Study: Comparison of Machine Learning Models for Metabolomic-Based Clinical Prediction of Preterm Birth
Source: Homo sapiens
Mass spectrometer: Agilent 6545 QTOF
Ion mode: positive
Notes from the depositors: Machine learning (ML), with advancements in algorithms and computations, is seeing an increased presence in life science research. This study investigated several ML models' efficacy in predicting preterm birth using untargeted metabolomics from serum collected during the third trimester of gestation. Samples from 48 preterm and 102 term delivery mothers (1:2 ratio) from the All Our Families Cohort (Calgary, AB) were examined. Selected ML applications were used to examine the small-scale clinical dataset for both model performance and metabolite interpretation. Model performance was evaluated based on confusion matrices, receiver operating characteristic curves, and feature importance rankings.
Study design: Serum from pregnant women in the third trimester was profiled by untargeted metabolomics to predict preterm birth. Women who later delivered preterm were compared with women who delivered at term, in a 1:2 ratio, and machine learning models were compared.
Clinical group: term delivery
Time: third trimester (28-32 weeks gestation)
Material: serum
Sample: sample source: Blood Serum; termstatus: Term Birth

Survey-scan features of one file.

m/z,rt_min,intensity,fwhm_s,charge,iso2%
405.186,8.01,1.2e3,5,1,-
294.202,8.01,9.0e2,3,-,-
205.119,8.02,1.2e3,4,-,-
273.145,8.02,7.8e2,7,-,-
299.123,8.02,7.3e2,4,-,-
249.205,8.02,6.2e2,5,-,-
255.158,8.03,2.3e3,4,1,-
251.161,8.03,8.7e2,8,-,-
281.136,8.04,7.1e2,4,-,-
241.169,8.04,5.9e2,4,-,-
158.962,8.06,4.3e3,130,-,-
247.129,8.06,2.0e3,4,-,-
225.148,8.06,1.0e3,3,-,-
369.187,8.06,7.1e2,5,-,-
309.166,8.07,1.2e3,5,-,-
81.520,8.07,6.6e2,12,-,-
393.187,8.08,1.6e3,5,1,-
209.153,8.09,7.7e2,4,-,-
332.182,8.09,2.3e3,3,-,-
289.140,8.09,2.1e3,4,1,-
261.109,8.09,9.0e2,4,-,-
223.130,8.09,6.4e2,9,-,-
249.145,8.10,2.5e3,10,-,-
353.192,8.10,2.0e3,5,-,-
311.182,8.10,9.9e2,5,-,-
421.181,8.11,1.8e3,5,1,93
178.122,8.12,3.1e3,4,1,-
307.186,8.12,1.9e3,4,1,-
469.173,8.12,1.6e3,4,1,-
492.179,8.12,1.3e3,4,-,-
461.270,8.12,7.8e2,8,-,-
431.277,8.12,6.4e2,4,-,-
373.272,8.12,6.3e2,3,-,-
404.194,8.12,1.1e3,3,2,-
791.416,8.12,1.1e3,3,1,-
430.278,8.12,9.4e2,3,-,-
241.587,8.12,6.4e2,4,-,-
232.601,8.13,2.7e3,4,-,-
199.169,8.13,9.1e2,4,-,-
486.162,8.13,8.4e2,4,-,-
475.189,8.13,8.1e2,4,-,-
417.244,8.13,7.7e2,8,-,-
435.233,8.14,6.7e2,4,-,-
330.166,8.14,1.4e3,5,-,-
381.150,8.14,8.2e2,3,-,-
265.103,8.15,2.8e3,4,1,-
347.218,8.15,1.1e3,4,1,-
156.578,8.15,1.1e3,4,-,-
325.161,8.15,1.1e3,14,-,-
271.129,8.15,6.8e2,5,-,-
221.093,8.15,6.5e2,4,-,-
286.273,8.16,4.3e3,4,1,-
233.114,8.16,2.3e3,5,-,-
305.171,8.17,8.4e2,12,-,-
337.161,8.17,8.2e2,6,-,-
369.223,8.18,4.0e3,3,1,-
157.083,8.19,9.8e2,71,-,-
302.304,8.20,1.4e3,4,-,-
397.181,8.20,1.2e3,7,-,-
379.207,8.20,8.5e2,4,-,-
307.150,8.20,8.1e2,12,-,-
365.192,8.20,8.0e2,7,-,-
224.095,8.20,7.3e2,4,-,-
351.176,8.20,1.2e3,4,-,-
265.145,8.20,1.1e3,4,-,-
359.218,8.20,9.1e2,4,-,-
140.068,8.20,9.0e2,21,-,-
230.112,8.20,8.5e2,4,-,-
630.385,8.20,7.7e2,11,-,-
373.218,8.20,7.3e2,5,-,-
343.186,8.20,6.3e2,26,-,-
472.301,8.21,4.0e3,3,1,-
414.298,8.21,2.0e3,3,1,-
432.309,8.21,1.4e3,3,1,-
353.156,8.21,1.3e3,4,1,-
285.065,8.21,1.2e3,4,-,-
244.637,8.21,7.3e2,4,-,-
257.070,8.21,6.9e2,5,-,-
450.319,8.21,1.9e3,3,1,-
219.135,8.21,1.1e3,4,-,-
383.169,8.21,7.2e2,4,-,-
179.143,8.22,1.6e3,4,-,-
439.191,8.22,8.3e2,4,-,-
395.202,8.22,8.5e2,3,-,-
347.265,8.22,7.6e2,3,-,-
330.245,8.22,6.1e2,4,-,-
421.181,8.23,2.2e3,4,1,-
437.176,8.24,3.4e3,3,-,-
299.145,8.24,2.6e3,4,1,-
255.099,8.24,1.6e3,3,-,-
265.176,8.24,1.3e3,5,-,-
411.194,8.24,8.6e2,4,-,-
423.196,8.24,7.7e2,9,-,-
309.129,8.25,4.1e3,3,1,-
233.151,8.25,1.9e3,6,-,-
240.120,8.25,1.8e3,5,-,-
586.861,8.25,6.2e2,11,-,-
343.207,8.25,1.3e3,5,1,-
155.570,8.25,1.2e3,4,-,-
438.180,8.25,6.6e2,4,-,-
253.140,8.26,2.3e3,5,1,-
275.122,8.26,1.7e3,4,-,-
248.162,8.26,1.5e3,5,-,-
213.148,8.26,1.4e3,4,-,-
316.187,8.26,9.4e2,4,-,-
608.372,8.26,8.8e2,11,2,-
564.848,8.26,7.1e2,10,-,-
387.178,8.27,1.6e3,4,1,-
404.205,8.27,1.5e3,4,-,-
425.134,8.27,8.8e2,4,-,-
313.199,8.27,6.5e2,5,-,-
432.237,8.27,9.5e2,4,1,-
176.143,8.27,7.4e2,6,-,-
564.346,8.28,1.1e3,10,-,-
189.090,8.28,9.4e2,4,-,-
586.359,8.28,1.1e3,10,-,-
542.333,8.29,1.3e3,11,-,-
291.205,8.29,9.2e2,3,-,-
147.030,8.29,8.0e2,110,-,-
313.175,8.29,6.3e2,4,-,-
351.215,8.30,3.1e3,3,-,-
207.135,8.30,2.1e3,4,1,-
128.951,8.30,1.5e3,87,-,-
295.150,8.30,1.2e3,7,-,-
418.252,8.30,6.2e2,13,-,-
285.205,8.30,4.5e3,3,1,-
259.129,8.30,1.6e3,4,-,-
347.180,8.30,1.3e3,4,-,-
262.177,8.31,2.0e3,4,-,-
327.155,8.31,7.8e2,4,-,-
542.835,8.31,7.1e2,11,-,-
303.216,8.31,4.3e3,3,1,-
335.182,8.31,3.3e3,5,1,-
374.225,8.31,7.8e2,9,-,-
191.598,8.32,1.5e3,4,-,-
171.085,8.32,9.1e2,4,-,-
520.320,8.32,1.3e3,11,-,-
341.169,8.32,1.2e3,5,-,-
396.239,8.32,7.4e2,13,2,-
105.561,8.32,7.1e2,4,-,-
379.171,8.34,1.7e3,5,-,-
220.167,8.35,1.1e3,3,-,-
126.074,8.35,9.1e2,3,-,-
520.822,8.35,8.1e2,11,2,-
84.960,8.36,1.5e3,120,-,-
437.177,8.37,1.9e3,4,1,-
498.809,8.37,7.0e2,11,-,-
235.130,8.37,6.7e2,4,-,-
254.120,8.37,4.0e3,4,1,-
316.284,8.38,2.2e3,4,1,-
637.411,8.38,1.7e3,11,-,-
279.192,8.38,1.2e3,4,-,-
681.436,8.38,9.1e2,14,-,-
337.197,8.38,6.2e2,6,-,-
255.156,8.38,2.1e3,4,-,-
224.603,8.38,2.0e3,3,2,-
414.284,8.38,1.9e3,2,1,-
407.181,8.38,1.2e3,3,1,-
470.167,8.38,6.4e2,3,-,-
333.166,8.39,2.0e3,4,1,-
476.184,8.39,1.5e3,3,1,-
251.162,8.39,1.4e3,4,-,-
388.200,8.39,1.0e3,2,2,-
233.590,8.39,8.6e2,4,-,-
459.194,8.39,7.4e2,4,-,-
452.187,8.39,6.8e2,4,-,-
498.307,8.40,1.5e3,9,-,-
453.178,8.40,1.3e3,3,-,-
221.117,8.40,9.5e2,4,-,-
341.120,8.40,1.3e3,4,-,-
450.319,8.40,9.1e2,4,1,-
476.796,8.40,6.2e2,11,-,-
315.134,8.41,1.6e3,3,2,-
331.150,8.41,9.6e2,10,-,-
169.086,8.41,7.3e2,4,-,-
172.052,8.42,1.5e3,4,-,-
212.586,8.42,6.4e2,5,-,-
303.116,8.42,5.9e2,3,-,-
307.048,8.42,4.3e3,4,1,-
242.069,8.42,3.6e3,2,2,-
593.385,8.42,2.3e3,12,1,-
324.038,8.42,1.2e3,4,-,-
93.989,8.42,1.2e3,3,-,-
476.294,8.42,1.1e3,11,-,-
472.301,8.42,9.8e2,3,1,-
340.022,8.42,8.9e2,4,-,-
269.171,8.43,3.1e3,4,1,-
137.523,8.43,1.5e3,4,-,-
121.028,8.43,1.3e3,4,-,-
181.038,8.43,9.3e2,4,2,-
299.182,8.44,4.8e3,4,1,-
275.161,8.44,1.7e3,15,-,-
550.362,8.44,7.8e2,11,-,-
114.502,8.44,1.1e3,4,-,-
454.281,8.45,8.5e2,11,-,-
379.207,8.45,6.2e2,5,-,-
267.134,8.46,6.2e2,4,-,-
549.359,8.46,3.3e3,11,-,-
251.126,8.46,7.5e2,6,-,-
301.177,8.46,7.1e2,5,-,-
